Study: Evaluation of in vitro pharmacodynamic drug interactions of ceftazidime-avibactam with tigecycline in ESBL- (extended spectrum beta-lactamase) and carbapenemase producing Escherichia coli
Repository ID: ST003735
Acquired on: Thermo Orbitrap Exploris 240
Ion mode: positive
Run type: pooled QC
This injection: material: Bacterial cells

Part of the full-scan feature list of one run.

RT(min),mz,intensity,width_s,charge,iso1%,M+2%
5.16,428.2500,1.4e6,13,-,-,-
5.16,397.2556,1.3e6,10,-,-,-
5.16,440.2501,1.2e6,15,-,-,-
5.16,458.2282,8.9e5,8,-,-,-
5.16,299.2326,6.8e5,46,-,-,-
5.18,74.0599,2.4e6,5,-,-,-
5.19,118.0861,2.8e6,23,-,-,-
5.19,90.0548,2.7e6,11,-,-,-
5.19,321.1554,8.9e5,18,-,-,-
5.21,69.0698,1.9e6,8,-,-,-
5.21,646.3913,1.3e6,8,1,34,-
5.21,117.1021,8.6e5,7,-,-,-
5.22,129.1021,5.5e6,6,-,-,-
5.22,240.1454,2.6e6,8,1,11,-
5.22,259.1439,1.9e6,9,-,-,-
5.22,265.1116,1.2e6,11,-,-,-
5.22,579.2987,7.8e5,7,1,30,-
5.22,277.0849,6.0e5,23,-,-,-
5.24,181.0970,1.0e6,11,-,-,-
5.24,277.1677,9.9e5,8,1,21,-
5.24,708.4280,7.5e5,17,1,41,-
5.26,635.3755,1.4e6,7,1,38,-
5.26,625.3369,8.8e5,8,-,-,-
5.27,595.3265,6.0e6,7,1,33,5
5.27,358.1195,3.7e6,8,1,12,8
5.27,593.3650,3.6e6,8,1,34,-
5.27,69.0697,2.7e6,4,-,-,-
5.27,686.4225,2.5e6,7,1,36,-
5.27,342.1455,2.1e6,8,1,16,-
5.27,449.2157,1.9e6,18,1,26,-
5.27,547.3268,1.6e6,7,1,27,-
5.27,548.3107,1.1e6,9,1,32,-
5.27,433.2419,8.3e5,17,1,38,-
5.27,639.3196,7.7e5,6,1,35,-
5.29,481.2653,4.3e6,7,1,24,4
5.29,217.1368,2.5e6,8,1,12,-
5.29,525.3025,2.2e6,18,-,-,-
5.29,245.1317,2.0e6,9,1,15,-
5.29,534.2951,1.4e6,8,1,25,-
5.29,366.2021,1.1e6,18,1,17,-
5.29,649.3910,1.0e6,9,1,35,-
5.29,588.3597,5.8e5,18,-,-,-
5.29,497.2713,5.5e5,21,-,-,-
5.29,545.3110,5.2e5,9,-,-,-
5.30,256.0966,1.3e6,9,1,22,-
5.30,84.0807,1.1e6,14,-,-,-
5.32,637.3579,9.9e5,8,1,38,-
5.32,217.1475,7.8e5,8,-,-,-
5.32,215.1318,5.4e5,10,-,-,-
5.33,69.0697,3.8e6,4,-,-,-
5.33,356.2177,8.6e5,11,-,-,-
5.33,412.1838,7.9e5,13,-,-,-
5.33,664.4016,5.9e5,18,-,-,-
5.33,458.2066,5.4e5,10,-,-,-
5.35,302.1325,2.5e6,18,-,-,-
5.35,144.1017,1.9e6,16,-,-,-
5.35,171.1490,8.3e5,12,-,-,-
5.36,382.2446,3.5e6,13,1,21,-
5.36,90.0548,2.4e6,53,-,-,-
5.36,115.0864,2.0e6,13,-,-,-
5.36,227.1389,1.5e6,29,-,-,-
5.36,293.1129,9.6e5,7,-,-,-
5.36,625.3910,8.2e5,12,1,41,-
5.36,72.0794,7.8e5,17,-,-,-
5.38,534.3492,6.5e6,7,1,26,6
5.38,213.1233,2.8e6,17,-,-,-
5.38,638.4226,2.5e6,9,1,35,-
5.38,424.2076,1.3e6,7,1,22,-
5.38,601.3910,1.2e6,8,1,26,-
5.38,132.1223,1.0e6,18,-,-,-
5.38,217.1603,7.6e5,11,-,-,-
5.38,218.1515,7.5e5,9,-,-,-
5.38,562.2897,6.1e5,16,-,-,-
5.39,610.3074,9.0e5,7,-,-,-
5.39,396.2101,5.9e5,11,-,-,-
5.41,70.0650,3.6e6,4,-,-,-
5.42,120.0806,5.5e6,64,-,-,-
5.42,691.4225,1.2e6,9,1,31,-
5.44,479.2972,5.3e6,17,1,26,-
5.44,211.1440,4.6e6,10,1,12,-
5.44,546.3490,3.5e6,12,1,28,-
5.44,178.0861,2.9e6,14,1,12,-
5.44,209.1032,2.6e6,24,-,-,-
5.44,229.1675,1.4e6,8,-,-,-
5.44,257.1606,1.1e6,8,-,-,-
5.44,300.1915,1.1e6,13,-,-,-
5.44,577.3372,1.1e6,10,1,39,-
5.44,197.1283,1.0e6,19,-,-,-
5.44,350.1474,8.2e5,8,-,-,-
5.44,603.3703,6.5e5,9,1,33,-
5.44,618.3234,6.4e5,8,1,52,-
5.44,642.4173,5.5e5,8,-,-,-
5.46,657.3784,5.8e6,6,1,28,8
5.46,416.2583,4.1e6,17,1,17,-
5.46,629.3858,1.9e6,8,1,34,-
5.46,319.1991,9.8e5,7,-,-,-
5.46,114.0912,5.7e5,8,-,-,-
5.46,691.3156,5.5e5,6,-,-,-
5.47,92.1101,3.8e6,11,-,-,-
5.47,673.3521,2.8e6,6,1,36,-
5.47,275.2075,1.6e6,11,-,-,-
5.47,182.0922,1.5e6,7,-,-,-
5.49,453.2105,2.4e6,9,1,22,-
5.49,421.1604,8.9e5,8,-,-,-
5.49,667.3683,8.3e5,8,-,-,-
5.49,318.1896,6.5e5,10,-,-,-
5.49,226.1460,5.3e5,16,-,-,-
5.49,587.3754,5.2e5,17,-,-,-
5.49,366.2133,5.1e5,9,-,-,-
5.50,116.0817,2.5e6,7,-,-,-
5.50,384.1585,1.6e6,9,1,20,-
5.50,566.3211,1.6e6,8,1,42,-
5.50,634.3436,1.6e6,9,1,27,-
5.50,612.3591,1.3e6,7,1,32,-
5.50,677.4069,1.3e6,8,1,51,-
5.50,86.0981,1.1e6,9,-,-,-
5.50,437.2367,1.1e6,11,-,-,-
5.50,132.1074,9.4e5,6,-,-,-
5.50,132.0816,8.4e5,6,-,-,-
5.50,457.2638,7.4e5,9,-,-,-
5.50,86.0998,5.3e5,14,-,-,-
5.52,164.0705,4.3e6,12,1,12,-
5.52,132.0991,1.5e6,6,-,-,-
5.52,156.0420,1.3e6,28,-,-,-
5.52,537.3390,5.2e5,12,-,-,-
5.53,233.1606,5.6e6,6,1,9,-
5.53,221.0919,9.8e5,10,-,-,-
5.53,226.1475,9.1e5,9,-,-,-
5.55,429.2704,2.1e6,25,1,23,-
5.55,394.1970,1.5e6,8,1,27,-
5.55,640.4020,8.4e5,10,1,43,-
5.55,585.3598,7.0e5,8,1,33,-
5.55,574.3438,6.0e5,6,-,-,-
5.56,69.0698,3.5e6,6,-,-,-
5.56,330.2021,6.3e5,13,-,-,-
5.58,209.1283,5.0e6,13,1,15,-
5.58,588.3023,8.9e5,9,1,31,-
5.58,490.1852,6.7e5,8,-,-,-
5.58,322.1759,6.2e5,8,-,-,-
5.59,575.3214,1.3e6,11,1,37,-
5.59,227.1519,1.3e6,15,-,-,-
5.59,373.1602,9.8e5,18,-,-,-
5.59,343.2338,9.6e5,10,-,-,-
5.59,511.2506,8.0e5,8,1,31,-
5.59,74.0599,5.2e5,6,-,-,-
5.61,295.1759,1.0e6,30,-,-,-
5.61,182.0810,8.4e5,6,1,17,-
5.61,159.0763,7.9e5,7,-,-,-
5.61,669.3598,7.7e5,6,1,45,-
5.61,603.3493,5.2e5,9,-,-,-
5.63,444.2126,5.7e6,6,1,27,3
5.63,212.1393,1.6e6,10,1,10,-
5.63,226.1609,8.2e5,15,-,-,-
5.63,274.1872,6.3e5,7,-,-,-
5.63,482.1684,5.3e5,6,-,-,-
5.64,596.3395,2.0e6,11,1,32,-
5.64,87.0998,1.9e6,5,-,-,-
5.64,118.0891,1.3e6,6,-,-,-
5.64,589.3223,8.5e5,5,1,37,-
5.64,296.1624,5.7e5,6,-,-,-
5.64,417.2130,5.5e5,6,-,-,-
5.66,521.2602,8.4e5,6,1,22,-
5.66,644.3313,7.8e5,7,1,30,-
5.66,344.1927,7.3e5,8,1,22,-
5.69,87.0996,1.9e6,6,-,-,-
5.69,408.2126,7.7e5,11,1,26,-
5.69,74.0599,5.9e5,5,-,-,-
5.73,227.1024,4.6e6,13,1,10,-
5.73,452.2500,3.2e6,7,1,21,-
5.73,488.3186,2.0e6,8,1,19,-
5.73,257.1468,8.3e5,15,-,-,-
5.73,297.1555,5.8e5,11,-,-,-
5.75,378.2020,2.9e6,30,1,21,-
5.75,358.1606,1.1e6,8,-,-,-
5.75,255.1583,8.2e5,11,-,-,-
5.75,74.0599,6.5e5,14,-,-,-
5.75,140.0681,5.2e5,29,-,-,-
5.76,216.1359,1.8e6,6,-,-,-
5.78,454.2656,8.0e5,10,1,22,-
5.79,377.1850,9.3e5,9,1,14,-
5.79,215.1802,7.0e5,4,-,-,-
5.79,118.0683,5.3e5,7,-,-,-
5.81,70.0650,6.2e6,8,1,4,-
5.81,215.0946,1.3e6,11,1,16,-
5.81,577.2970,1.3e6,11,-,-,-
5.83,314.2184,4.2e6,9,1,17,-
5.83,546.3492,3.6e6,16,1,31,7
5.83,431.2972,3.0e6,8,1,21,-
5.84,215.1316,6.4e6,6,-,-,-
5.84,237.1234,3.9e6,10,1,17,-
5.84,215.1295,2.7e6,6,-,-,-
5.84,329.1492,1.4e6,12,1,26,-
5.84,215.1495,1.3e6,8,-,-,-
5.84,592.3333,9.3e5,7,1,44,-
5.84,215.1259,8.8e5,6,-,-,-
5.84,320.1635,7.3e5,8,-,-,-
5.86,441.2341,1.9e6,16,1,22,-
5.86,356.1580,1.6e6,7,-,-,-
5.86,169.1334,1.5e6,7,-,-,-
5.86,228.4169,7.7e5,10,-,-,-
5.86,534.2951,6.7e5,6,-,-,-
5.87,70.0637,4.1e6,8,1,11,-
5.87,340.1840,1.2e6,6,-,-,-
5.87,253.0945,8.1e5,5,-,-,-
5.89,329.1340,1.0e6,13,-,-,-
5.90,374.2283,4.5e6,7,1,17,-
5.90,141.0657,2.4e6,7,-,-,-
5.90,588.3594,1.6e6,7,1,35,-
5.90,603.3704,1.0e6,6,-,-,-
5.90,447.2235,8.7e5,8,-,-,-
5.92,288.1915,1.7e6,7,-,-,-
5.92,502.3233,1.4e6,7,-,-,-
5.92,182.0810,1.3e6,11,1,15,-
5.92,348.2028,1.1e6,6,-,-,-
5.93,500.3074,2.4e6,7,1,26,-
5.93,566.3174,1.8e6,5,1,35,-
5.93,574.3439,1.5e6,10,1,30,-
5.93,429.2704,1.5e6,12,-,-,-
5.93,273.1555,1.0e6,13,-,-,-
5.93,352.1866,8.4e5,7,1,26,-
5.93,512.2710,7.1e5,7,-,-,-
5.93,500.2236,6.7e5,8,-,-,-
5.93,427.2549,6.2e5,7,-,-,-
5.95,495.2809,2.3e6,6,1,31,-
5.95,302.1496,1.5e6,7,-,-,-
5.95,136.0756,9.3e5,6,-,-,-
5.95,617.3858,9.2e5,7,1,34,-
5.95,144.1018,8.0e5,11,-,-,-
5.95,370.1736,6.8e5,18,-,-,-
5.96,488.3075,3.5e6,6,1,24,-
5.96,151.0615,2.9e6,5,-,-,-
5.96,156.0720,1.7e6,4,-,-,-
5.96,611.3754,1.0e6,10,1,41,-
5.96,559.3444,8.3e5,6,-,-,-
5.96,312.1316,7.0e5,5,-,-,-
5.96,61.0104,5.2e5,5,-,-,-
5.98,274.1760,2.5e6,7,1,15,-
5.98,397.2443,2.3e6,14,1,19,-
5.98,76.0756,1.7e6,9,-,-,-
5.98,129.1021,8.9e5,15,-,-,-
5.98,630.3158,8.3e5,7,1,41,-
5.98,395.1689,7.2e5,10,-,-,-
5.98,497.2600,6.3e5,6,-,-,-
5.98,213.1598,6.3e5,9,-,-,-
5.98,217.0970,5.2e5,7,-,-,-
6.00,357.2130,4.5e6,7,1,18,-
6.00,131.1177,3.1e6,9,-,-,-
6.00,543.3131,1.6e6,8,1,28,-
6.00,114.0912,6.7e5,8,-,-,-
6.01,471.2810,5.1e6,20,-,-,-
6.01,344.1450,7.1e5,7,-,-,-
6.01,706.3792,6.4e5,7,-,-,-
6.03,578.3210,2.6e6,7,1,31,-
6.03,471.2920,2.0e6,7,1,15,-
6.03,248.1075,1.4e6,7,-,-,-
6.03,643.3475,8.7e5,7,1,49,-
6.03,681.3840,8.5e5,7,1,50,-
6.03,603.3165,7.0e5,7,-,-,-
6.03,601.2643,5.4e5,6,-,-,-
6.04,173.1283,5.9e6,7,1,7,-
6.04,699.3403,5.6e6,7,1,37,9
6.04,248.1104,1.7e6,6,-,-,-
6.04,120.0653,1.1e6,104,-,-,-
6.04,737.2960,8.3e5,7,-,-,-
6.04,355.1609,8.1e5,7,-,-,-
6.04,376.1533,7.0e5,9,-,-,-
6.04,61.7781,6.2e5,7,-,-,-
6.06,372.1560,5.5e6,9,1,15,5
6.06,721.3223,2.6e6,7,1,30,-
6.06,511.2869,2.4e6,11,1,31,10
6.06,358.1606,1.6e6,8,-,-,-
6.07,655.3142,3.0e6,6,1,31,-
6.07,575.3213,1.8e6,6,1,24,-
6.07,532.2794,1.7e6,7,1,30,-
6.07,472.2846,1.3e6,22,-,-,-
6.07,628.2999,7.8e5,7,1,46,-
6.07,150.0525,6.7e5,13,-,-,-
6.07,401.1848,6.0e5,5,-,-,-
6.07,693.2703,5.6e5,5,-,-,-
6.07,445.2655,5.5e5,7,-,-,-
6.09,520.2794,4.4e6,10,1,30,-
6.09,150.0613,2.0e6,9,-,-,-
6.09,677.2961,1.7e6,5,1,25,-
6.09,157.0970,9.6e5,15,-,-,-
6.09,151.0552,8.3e5,13,-,-,-
6.09,611.2884,7.8e5,4,-,-,-
6.09,74.0599,7.5e5,15,-,-,-
6.09,109.0632,7.0e5,13,-,-,-
6.10,635.3423,6.5e6,14,1,34,6
6.10,344.1038,3.8e6,6,1,13,12
6.10,378.2020,3.3e6,9,1,22,-
6.10,151.0575,2.0e6,12,-,-,-
6.10,328.1298,1.9e6,6,-,-,-
6.10,138.0548,1.6e6,9,-,-,-
6.10,87.0262,9.9e5,12,-,-,-
6.10,531.2951,8.4e5,6,1,26,-
6.12,591.3163,5.3e6,6,1,26,-
6.12,61.0105,2.9e6,11,-,-,-
6.12,667.3770,1.2e6,9,1,35,-
6.12,657.3243,1.2e6,6,1,29,-
6.12,400.1862,1.1e6,7,-,-,-
6.12,613.2979,1.0e6,4,-,-,-
6.12,316.1976,9.4e5,8,-,-,-
6.12,673.2977,7.0e5,3,-,-,-
6.12,226.0821,5.7e5,12,-,-,-
6.13,330.2020,4.1e6,7,1,18,-
6.13,102.0548,3.7e6,12,-,-,-
6.13,505.2763,1.1e6,6,-,-,-
6.13,519.2554,1.1e6,8,1,28,-
6.13,615.3701,8.4e5,5,-,-,-
6.13,663.3700,7.8e5,7,1,55,-
6.15,470.2968,2.9e6,8,1,23,-
6.15,287.1732,2.7e6,7,-,-,-
6.15,211.1440,2.5e6,7,-,-,-
6.15,593.3259,2.4e6,6,1,38,-
6.15,183.1490,1.7e6,7,1,13,-
6.15,251.1136,1.2e6,10,-,-,-
6.15,245.1493,1.1e6,6,-,-,-
6.15,197.1283,9.8e5,9,-,-,-
6.15,320.1965,8.4e5,8,-,-,-
6.15,609.2998,6.1e5,5,-,-,-
6.15,71.5445,6.1e5,6,-,-,-
6.17,308.1577,5.2e6,6,1,14,-
6.17,491.2499,3.2e6,6,1,23,-
6.17,400.2188,2.9e6,11,1,18,-
6.17,645.3807,1.9e6,7,1,39,-
6.17,150.0544,1.5e6,12,-,-,-
6.17,138.0484,1.5e6,12,-,-,-
6.17,352.1863,1.4e6,6,-,-,-
6.17,511.3234,1.1e6,7,1,27,-
6.17,481.2055,7.1e5,12,-,-,-
6.17,150.0825,6.7e5,9,-,-,-
6.17,527.1928,6.3e5,12,-,-,-
6.17,302.2071,5.6e5,17,-,-,-
6.17,601.3549,5.4e5,7,-,-,-
6.17,728.4184,5.2e5,7,-,-,-
6.18,443.2496,4.3e6,12,1,25,-
6.18,527.2819,1.1e6,6,1,25,-
6.18,313.1213,9.8e5,6,-,-,-
6.18,465.2317,6.8e5,11,1,34,-
6.18,231.0973,5.8e5,9,-,-,-
6.20,157.1333,2.2e6,7,-,-,-
6.20,659.3967,5.3e5,9,1,57,-
6.21,419.1446,2.1e6,6,1,22,-
6.21,556.3336,9.8e5,10,-,-,-
6.21,308.1237,7.1e5,5,-,-,-
6.23,574.3439,3.0e6,7,-,-,-
6.23,457.2654,1.9e6,17,1,26,15
6.23,683.3712,9.1e5,17,1,43,-
6.23,457.2766,5.4e5,8,-,-,-
6.23,511.2189,5.4e5,16,-,-,-
6.24,60.0554,1.6e6,6,-,-,-
6.24,200.1029,1.6e6,16,-,-,-
6.24,555.2441,1.1e6,16,-,-,-
6.24,588.3595,9.6e5,6,1,32,-
6.24,185.1283,8.6e5,10,-,-,-
6.24,733.4333,8.2e5,6,1,41,-
6.24,369.2494,8.1e5,7,1,25,-
6.24,396.2104,7.2e5,6,-,-,-
6.26,599.3757,9.8e5,6,1,33,-
6.26,433.2765,7.6e5,6,-,-,-
6.26,74.0599,6.0e5,6,-,-,-
6.26,412.1838,5.6e5,8,-,-,-
6.26,203.1440,5.6e5,11,-,-,-
6.29,60.0555,3.0e6,7,-,-,-
6.29,508.2873,9.7e5,6,1,25,-
6.29,473.2822,9.4e5,6,1,17,-
6.29,227.1520,5.9e5,9,-,-,-
6.29,674.3859,5.7e5,7,-,-,-
6.30,209.1283,2.2e6,12,-,-,-
6.30,436.2162,8.2e5,10,-,-,-
6.32,449.2391,5.5e6,12,1,28,6
6.32,414.2344,4.1e6,10,1,17,-
6.32,419.2609,1.8e6,10,1,16,-
6.32,456.2085,9.3e5,7,-,-,-
6.32,452.1904,7.4e5,10,-,-,-
6.32,399.2235,6.1e5,14,-,-,-
6.34,585.3598,2.7e6,10,1,34,7
6.34,359.1446,1.2e6,6,-,-,-
6.34,431.2497,7.5e5,7,1,26,-
6.35,226.1297,3.8e6,6,1,10,-
6.35,582.3238,3.1e6,8,1,27,-
6.35,215.1454,1.3e6,8,-,-,-
6.35,257.1494,1.0e6,60,-,-,-
6.35,429.2705,9.3e5,9,1,27,-
6.35,471.2208,7.9e5,15,-,-,-
6.35,102.0548,7.1e5,11,-,-,-
6.37,320.1713,4.8e6,6,1,16,5
6.37,145.1082,4.6e6,6,1,8,-
6.37,491.2497,4.1e6,7,1,24,-
6.37,243.1337,3.3e6,17,1,19,-
6.37,441.2340,2.9e6,16,1,19,-
6.37,172.0967,2.7e6,6,1,11,-
6.37,130.0497,2.1e6,9,-,-,-
6.37,215.1442,1.3e6,6,-,-,-
6.37,191.1178,1.0e6,6,-,-,-
6.37,215.1320,9.6e5,12,-,-,-
6.37,487.1948,8.8e5,13,1,23,-
6.37,157.0970,8.7e5,7,-,-,-
6.37,472.2760,8.1e5,7,-,-,-
